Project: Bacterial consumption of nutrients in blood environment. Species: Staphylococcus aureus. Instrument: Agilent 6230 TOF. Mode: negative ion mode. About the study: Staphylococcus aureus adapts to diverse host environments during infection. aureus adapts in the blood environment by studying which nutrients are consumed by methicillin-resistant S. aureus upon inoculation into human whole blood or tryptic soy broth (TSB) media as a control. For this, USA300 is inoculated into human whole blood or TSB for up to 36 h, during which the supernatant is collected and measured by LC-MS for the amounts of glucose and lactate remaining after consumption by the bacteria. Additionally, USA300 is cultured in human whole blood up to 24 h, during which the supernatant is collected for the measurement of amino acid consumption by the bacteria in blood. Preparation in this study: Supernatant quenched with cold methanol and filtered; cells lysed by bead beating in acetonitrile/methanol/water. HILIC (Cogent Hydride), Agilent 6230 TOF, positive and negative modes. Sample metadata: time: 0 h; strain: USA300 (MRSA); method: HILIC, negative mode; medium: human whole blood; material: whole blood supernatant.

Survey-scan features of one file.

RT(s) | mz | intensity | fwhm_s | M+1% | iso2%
670 | 332.921 | 4.0e4 | 114 | - | -
670 | 580.310 | 1.9e4 | 7 | 33 | -
670 | 390.880 | 1.1e4 | 89 | - | -
670 | 296.041 | 8.7e3 | 9 | - | -
670 | 840.774 | 7.0e3 | 57 | - | -
670 | 91.551 | 6.7e3 | 10 | - | -
671 | 536.883 | 2.2e4 | 75 | - | -
671 | 688.829 | 1.2e4 | 70 | - | -
671 | 256.952 | 8.1e3 | 54 | - | -
671 | 153.976 | 7.3e3 | 8 | - | -
671 | 385.938 | 7.0e3 | 146 | - | -
672 | 178.842 | 1.6e4 | 96 | - | -
673 | 176.843 | 1.3e4 | 76 | - | -
673 | 211.970 | 1.1e4 | 77 | - | -
674 | 386.060 | 9.8e3 | 6 | - | -
674 | 454.048 | 8.9e3 | 6 | - | -
674 | 292.071 | 7.4e3 | 7 | - | -
675 | 370.088 | 3.2e4 | 6 | - | -
675 | 438.075 | 1.5e4 | 7 | - | -
675 | 266.934 | 1.3e4 | 72 | - | -
675 | 506.062 | 8.6e3 | 6 | - | -
675 | 522.035 | 7.6e3 | 6 | - | -
675 | 574.050 | 6.2e3 | 6 | - | -
676 | 220.939 | 2.0e4 | 13 | - | -
676 | 342.163 | 1.0e4 | 10 | - | -
676 | 1055.868 | 6.9e3 | 53 | - | -
676 | 590.022 | 6.5e3 | 8 | - | -
677 | 181.976 | 2.5e4 | 70 | - | -
677 | 303.100 | 9.4e3 | 14 | - | -
677 | 219.945 | 6.7e3 | 9 | - | -
678 | 213.945 | 1.7e4 | 14 | - | -
678 | 604.868 | 1.4e4 | 54 | - | -
678 | 198.952 | 9.2e3 | 30 | - | -
679 | 90.132 | 1.5e4 | 8 | - | -
679 | 610.816 | 1.1e4 | 83 | - | -
680 | 452.921 | 1.6e4 | 51 | - | -
680 | 306.919 | 1.3e4 | 55 | - | -
680 | 458.867 | 1.2e4 | 69 | - | -
680 | 240.932 | 6.9e3 | 38 | - | -
680 | 334.925 | 6.6e3 | 25 | - | -
